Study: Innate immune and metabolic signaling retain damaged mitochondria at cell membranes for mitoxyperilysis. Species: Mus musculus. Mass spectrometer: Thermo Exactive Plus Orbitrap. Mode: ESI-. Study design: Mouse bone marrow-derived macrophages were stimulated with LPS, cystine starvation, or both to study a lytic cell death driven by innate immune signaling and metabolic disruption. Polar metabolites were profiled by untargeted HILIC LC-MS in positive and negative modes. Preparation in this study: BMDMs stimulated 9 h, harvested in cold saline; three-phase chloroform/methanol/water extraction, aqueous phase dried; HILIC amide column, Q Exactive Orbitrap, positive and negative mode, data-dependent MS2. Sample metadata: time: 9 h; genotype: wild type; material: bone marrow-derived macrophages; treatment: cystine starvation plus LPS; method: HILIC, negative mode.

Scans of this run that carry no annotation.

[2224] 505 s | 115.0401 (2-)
{"data": [[69.034, 16.08], [71.013, 14.59], [71.050, 33.59], [113.024, 3.02], [115.040, 100.00]]}

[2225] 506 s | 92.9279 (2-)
{"data": [[92.928, 100.00]]}

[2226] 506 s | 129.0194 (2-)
{"data": [[85.029, 100.00], [129.019, 10.54]]}

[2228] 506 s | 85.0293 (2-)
{"data": [[84.951, 6.40], [85.029, 100.00]]}

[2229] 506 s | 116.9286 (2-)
{"data": [[59.013, 78.32], [99.926, 11.07], [116.929, 100.00]]}

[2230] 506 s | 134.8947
{"data": [[99.926, 1.34], [134.895, 100.00]]}

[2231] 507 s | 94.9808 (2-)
{"data": [[79.957, 30.32], [94.981, 100.00]]}

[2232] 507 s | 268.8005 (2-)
{"data": [[92.928, 100.00], [94.925, 69.58], [150.887, 6.18], [152.884, 8.67]]}

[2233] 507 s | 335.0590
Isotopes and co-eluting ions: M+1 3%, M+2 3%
{"data": [[51.054, 43.26], [65.972, 45.70], [104.878, 51.42], [184.916, 60.55], [204.040, 63.09], [218.835, 53.81], [245.841, 56.35], [267.094, 64.21], [295.999, 64.60], [299.258, 100.00], [315.219, 60.64]]}

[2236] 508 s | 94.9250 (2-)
{"data": [[79.957, 35.48], [94.925, 100.00]]}

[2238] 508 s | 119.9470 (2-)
{"data": [[61.988, 100.00], [79.957, 4.33], [119.947, 5.08]]}

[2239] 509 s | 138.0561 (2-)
{"data": [[79.957, 4.62], [80.965, 1.65], [92.050, 1.48], [108.022, 1.74], [108.045, 10.70], [111.937, 9.75], [120.046, 1.93], [120.960, 6.09], [123.033, 35.11], [138.056, 100.00]]}

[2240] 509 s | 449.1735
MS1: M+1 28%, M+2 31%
{"data": [[57.624, 73.54], [58.125, 58.01], [69.181, 60.06], [69.878, 58.79], [83.501, 73.88], [87.185, 66.50], [88.693, 72.51], [92.666, 64.55], [98.551, 64.01], [108.154, 63.62], [123.647, 100.00], [180.317, 85.01], [236.109, 82.47], [351.072, 92.58]]}

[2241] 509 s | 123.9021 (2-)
{"data": [[79.957, 7.20], [80.956, 2.29], [94.981, 3.23], [95.980, 1.59], [95.984, 2.68], [123.902, 100.00]]}

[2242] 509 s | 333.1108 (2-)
{"data": [[94.925, 91.99], [96.922, 100.00], [135.050, 74.12], [156.916, 77.83], [204.253, 64.01], [233.601, 62.55], [233.849, 68.85], [246.676, 78.08], [249.210, 64.65], [250.167, 74.22], [278.606, 65.28], [288.895, 72.80], [303.545, 72.46], [315.822, 71.34]]}

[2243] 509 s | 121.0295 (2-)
{"data": [[61.988, 0.69], [121.030, 100.00]]}

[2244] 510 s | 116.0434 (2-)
{"data": [[59.013, 4.78], [69.034, 3.18], [70.037, 14.17], [71.014, 3.10], [71.050, 11.94], [72.017, 10.33], [72.045, 11.21], [72.053, 30.45], [98.025, 17.54], [99.009, 3.48], [99.926, 25.42], [114.028, 3.35], [116.043, 100.00], [127.780, 2.60]]}

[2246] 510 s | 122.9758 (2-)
{"data": [[64.970, 2.59], [79.957, 56.15], [94.981, 50.93], [122.976, 100.00]]}

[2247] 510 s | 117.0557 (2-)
{"data": [[59.013, 100.00], [99.926, 13.07], [117.056, 43.39]]}

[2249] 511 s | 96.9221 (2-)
{"data": [[54.699, 0.65], [55.922, 0.62], [62.289, 0.78], [70.520, 0.64], [71.574, 0.59], [73.156, 0.63], [81.953, 7.92], [91.634, 0.83], [93.623, 0.74], [96.922, 100.00], [105.380, 0.72], [106.038, 0.81], [109.865, 0.70], [110.994, 0.64]]}

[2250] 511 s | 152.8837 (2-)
{"data": [[92.928, 58.30], [94.925, 100.00], [94.981, 57.76]]}

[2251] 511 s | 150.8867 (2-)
{"data": [[80.965, 8.14], [92.928, 100.00]]}

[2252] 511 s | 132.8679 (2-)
{"data": [[132.868, 100.00], [132.900, 7.93], [133.051, 1.67]]}

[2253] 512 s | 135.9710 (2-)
{"data": [[80.965, 7.75], [91.634, 0.78], [105.960, 2.16], [109.942, 16.59], [135.971, 100.00]]}

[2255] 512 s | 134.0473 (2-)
{"data": [[72.928, 0.81], [75.260, 0.92], [80.965, 1.67], [84.451, 0.67], [85.490, 0.67], [96.586, 0.72], [107.037, 5.40], [108.015, 0.74], [112.387, 0.74], [114.260, 0.77], [120.342, 0.74], [122.300, 0.87], [128.580, 0.74], [134.047, 100.00]]}

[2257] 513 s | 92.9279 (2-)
{"data": [[92.928, 100.00]]}

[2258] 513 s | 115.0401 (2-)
{"data": [[69.034, 17.82], [71.013, 20.14], [71.050, 39.82], [113.025, 2.91], [115.040, 100.00]]}

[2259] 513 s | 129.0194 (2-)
{"data": [[85.029, 100.00], [129.019, 10.86]]}

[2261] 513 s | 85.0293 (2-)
{"data": [[84.951, 5.45], [85.029, 100.00]]}

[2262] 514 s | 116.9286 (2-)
{"data": [[59.013, 72.61], [99.926, 10.66], [116.929, 100.00]]}

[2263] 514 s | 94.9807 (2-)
{"data": [[79.957, 28.42], [94.981, 100.00]]}

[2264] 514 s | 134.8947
{"data": [[99.926, 1.57], [134.895, 100.00]]}

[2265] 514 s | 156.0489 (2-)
{"data": [[57.975, 60.79], [85.004, 3.77], [103.022, 2.51], [112.077, 10.16], [113.030, 3.06], [129.038, 45.78], [156.049, 100.00]]}

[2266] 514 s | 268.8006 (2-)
{"data": [[92.928, 100.00], [94.925, 65.14], [150.887, 7.12], [152.884, 9.63]]}

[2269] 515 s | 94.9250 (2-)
{"data": [[79.957, 42.58], [94.925, 100.00]]}

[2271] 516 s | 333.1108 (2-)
{"data": [[74.007, 49.80], [74.917, 41.53], [91.632, 50.88], [94.925, 100.00], [96.922, 43.41], [105.258, 42.68], [135.813, 44.92], [175.021, 41.09], [176.932, 46.09], [204.863, 50.29], [223.636, 44.85], [238.253, 51.03], [278.888, 47.44], [324.820, 45.51]]}

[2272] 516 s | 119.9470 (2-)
{"data": [[61.988, 100.00], [119.947, 5.86]]}

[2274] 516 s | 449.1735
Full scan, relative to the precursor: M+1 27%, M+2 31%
{"data": [[59.007, 48.39], [60.058, 43.73], [83.050, 100.00], [110.896, 56.88], [112.144, 49.34], [119.996, 55.42], [328.732, 66.21], [348.276, 66.16], [372.226, 67.19], [396.757, 68.16]]}

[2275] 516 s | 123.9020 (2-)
{"data": [[79.957, 9.33], [80.956, 2.97], [91.634, 0.60], [94.981, 2.60], [95.980, 2.34], [95.984, 2.76], [123.902, 100.00]]}

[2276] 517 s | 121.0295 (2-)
{"data": [[97.914, 0.51], [115.303, 0.55], [121.030, 100.00]]}

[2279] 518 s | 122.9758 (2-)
{"data": [[64.970, 2.28], [79.957, 54.83], [94.981, 48.71], [122.976, 100.00]]}

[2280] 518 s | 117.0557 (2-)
{"data": [[59.013, 100.00], [73.029, 6.09], [99.926, 21.16], [117.056, 41.34]]}

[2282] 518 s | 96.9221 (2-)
{"data": [[51.026, 0.50], [54.045, 0.53], [54.893, 0.56], [55.018, 0.58], [59.258, 0.55], [69.251, 0.59], [71.732, 0.56], [73.958, 0.58], [81.579, 0.57], [81.953, 9.94], [84.619, 0.73], [96.922, 100.00], [102.824, 0.56], [108.273, 0.73]]}

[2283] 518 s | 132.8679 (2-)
{"data": [[75.008, 0.65], [132.868, 100.00]]}

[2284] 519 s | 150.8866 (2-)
{"data": [[80.965, 5.70], [92.928, 100.00]]}

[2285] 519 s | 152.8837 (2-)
{"data": [[92.928, 50.20], [94.925, 100.00], [94.981, 62.60]]}

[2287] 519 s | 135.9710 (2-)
{"data": [[80.965, 5.96], [105.960, 2.37], [108.046, 0.81], [109.942, 18.36], [135.971, 100.00]]}

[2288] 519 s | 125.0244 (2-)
{"data": [[55.018, 3.96], [79.957, 4.96], [81.034, 1.51], [81.953, 23.32], [81.961, 2.93], [94.981, 2.75], [96.977, 23.23], [96.985, 3.37], [97.029, 5.47], [125.024, 100.00]]}

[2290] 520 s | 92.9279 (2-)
{"data": [[92.928, 100.00]]}

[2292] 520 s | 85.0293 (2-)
{"data": [[84.951, 5.64], [85.029, 100.00]]}

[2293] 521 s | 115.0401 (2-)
{"data": [[69.034, 17.57], [71.013, 18.69], [71.050, 33.67], [97.931, 1.68], [113.024, 3.14], [115.040, 100.00]]}

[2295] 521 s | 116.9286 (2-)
{"data": [[59.013, 38.04], [73.029, 2.75], [99.926, 10.48], [116.929, 100.00]]}

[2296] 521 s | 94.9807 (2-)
{"data": [[79.957, 28.39], [94.981, 100.00]]}

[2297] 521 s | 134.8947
{"data": [[99.926, 1.12], [134.895, 100.00]]}

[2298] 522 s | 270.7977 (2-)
{"data": [[92.928, 53.17], [94.925, 100.00], [96.922, 18.71], [152.884, 10.00], [154.881, 4.92], [225.223, 6.45]]}

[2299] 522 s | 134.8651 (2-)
{"data": [[92.025, 0.84], [99.926, 2.01], [134.865, 100.00]]}

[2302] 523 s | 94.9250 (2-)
{"data": [[79.957, 30.84], [94.925, 100.00]]}

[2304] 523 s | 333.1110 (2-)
{"data": [[74.007, 90.23], [76.676, 42.87], [94.925, 100.00], [96.922, 62.74], [121.145, 46.78], [128.544, 48.51], [129.530, 45.68], [192.049, 57.18], [211.751, 43.26], [215.829, 45.26], [240.365, 53.12], [252.385, 49.80], [268.011, 55.52], [318.477, 62.01]]}

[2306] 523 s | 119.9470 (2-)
{"data": [[61.988, 100.00], [79.957, 4.24], [119.947, 4.67]]}

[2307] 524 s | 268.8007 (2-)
{"data": [[92.928, 100.00], [94.925, 59.91], [150.887, 6.35], [152.884, 7.32]]}

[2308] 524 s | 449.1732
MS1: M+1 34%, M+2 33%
{"data": [[50.054, 57.23], [54.924, 68.70], [108.140, 72.41], [108.910, 67.92], [131.102, 85.50], [280.918, 83.84], [319.815, 99.56], [354.140, 100.00], [388.996, 91.21]]}

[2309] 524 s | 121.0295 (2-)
{"data": [[61.988, 1.86], [70.188, 0.51], [70.831, 0.52], [99.159, 0.57], [121.030, 100.00]]}

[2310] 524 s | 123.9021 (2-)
{"data": [[79.957, 10.79], [80.956, 1.78], [94.981, 3.99], [95.980, 2.50], [95.984, 2.80], [123.902, 100.00]]}

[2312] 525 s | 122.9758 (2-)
{"data": [[64.970, 2.34], [79.957, 53.37], [94.981, 48.93], [122.976, 100.00]]}

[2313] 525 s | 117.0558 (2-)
{"data": [[59.013, 100.00], [73.029, 9.03], [87.045, 5.17], [99.926, 38.84], [117.056, 40.96]]}

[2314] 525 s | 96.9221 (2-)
{"data": [[66.971, 0.57], [81.953, 5.44], [88.103, 0.50], [96.922, 100.00], [102.991, 0.51]]}

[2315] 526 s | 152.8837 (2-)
{"data": [[92.928, 52.44], [94.925, 100.00], [94.981, 47.41]]}

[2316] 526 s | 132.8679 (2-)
{"data": [[75.008, 0.64], [132.868, 100.00]]}

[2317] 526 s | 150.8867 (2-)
{"data": [[80.965, 5.29], [92.928, 100.00]]}

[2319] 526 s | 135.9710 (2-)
{"data": [[79.957, 0.74], [80.965, 6.54], [91.634, 2.52], [105.960, 2.73], [108.045, 1.28], [109.942, 17.88], [135.971, 100.00]]}

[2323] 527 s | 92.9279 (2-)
{"data": [[92.928, 100.00]]}

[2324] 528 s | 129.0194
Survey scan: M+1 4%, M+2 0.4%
{"data": [[85.029, 100.00], [129.019, 9.19]]}

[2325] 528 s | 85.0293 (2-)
{"data": [[84.951, 5.57], [85.029, 100.00]]}

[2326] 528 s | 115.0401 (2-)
{"data": [[69.034, 17.53], [71.013, 20.95], [71.050, 36.94], [97.931, 2.19], [113.024, 3.43], [115.040, 100.00]]}

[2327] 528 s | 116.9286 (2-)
{"data": [[59.013, 18.98], [73.029, 2.61], [87.045, 1.56], [99.926, 11.50], [116.929, 100.00]]}

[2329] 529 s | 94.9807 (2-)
{"data": [[79.957, 29.30], [94.981, 100.00]]}

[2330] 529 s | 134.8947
{"data": [[92.025, 0.87], [99.926, 0.98], [134.895, 100.00]]}

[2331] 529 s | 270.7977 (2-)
{"data": [[92.928, 49.05], [94.925, 100.00], [96.922, 16.19], [152.884, 10.99], [154.881, 4.60]]}

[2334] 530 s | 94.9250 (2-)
{"data": [[79.957, 19.38], [94.925, 100.00]]}

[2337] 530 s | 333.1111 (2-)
{"data": [[74.007, 100.00], [91.633, 9.66], [94.925, 9.92], [172.098, 6.46], [186.088, 6.43], [192.049, 25.07], [192.956, 6.80], [224.595, 7.01], [239.160, 8.45], [247.906, 6.68], [251.770, 6.87], [289.087, 50.49], [311.554, 7.28], [314.839, 8.28]]}

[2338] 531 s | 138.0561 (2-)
{"data": [[79.957, 3.77], [80.965, 1.30], [92.051, 4.61], [94.030, 1.32], [94.981, 2.43], [108.022, 1.21], [108.045, 22.91], [111.938, 6.77], [120.046, 6.79], [120.960, 3.05], [123.033, 5.55], [138.056, 100.00]]}

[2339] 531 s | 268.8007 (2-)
{"data": [[92.928, 100.00], [94.925, 68.85], [150.887, 6.19], [152.884, 9.80]]}

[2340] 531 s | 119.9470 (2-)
{"data": [[61.988, 100.00], [79.957, 4.03], [119.947, 5.05]]}

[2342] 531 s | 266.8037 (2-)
{"data": [[92.928, 100.00], [135.031, 5.21], [150.887, 9.47]]}

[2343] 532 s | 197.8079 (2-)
{"data": [[72.943, 4.17], [160.842, 39.87], [162.839, 100.00], [197.808, 70.12]]}

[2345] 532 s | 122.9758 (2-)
{"data": [[64.970, 2.27], [79.957, 52.15], [94.981, 49.27], [122.976, 100.00]]}

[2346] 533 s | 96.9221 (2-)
{"data": [[73.585, 0.52], [81.953, 3.73], [91.632, 0.51], [96.922, 100.00]]}

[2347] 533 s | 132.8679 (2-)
{"data": [[75.008, 1.12], [132.868, 100.00]]}

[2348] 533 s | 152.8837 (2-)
{"data": [[81.071, 4.57], [92.928, 60.50], [94.925, 100.00], [94.981, 28.05]]}

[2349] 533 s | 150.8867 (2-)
{"data": [[80.965, 5.62], [92.928, 100.00]]}

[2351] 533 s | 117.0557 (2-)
{"data": [[59.013, 100.00], [71.050, 4.55], [73.029, 20.00], [87.045, 12.92], [99.926, 79.38], [117.056, 50.45]]}
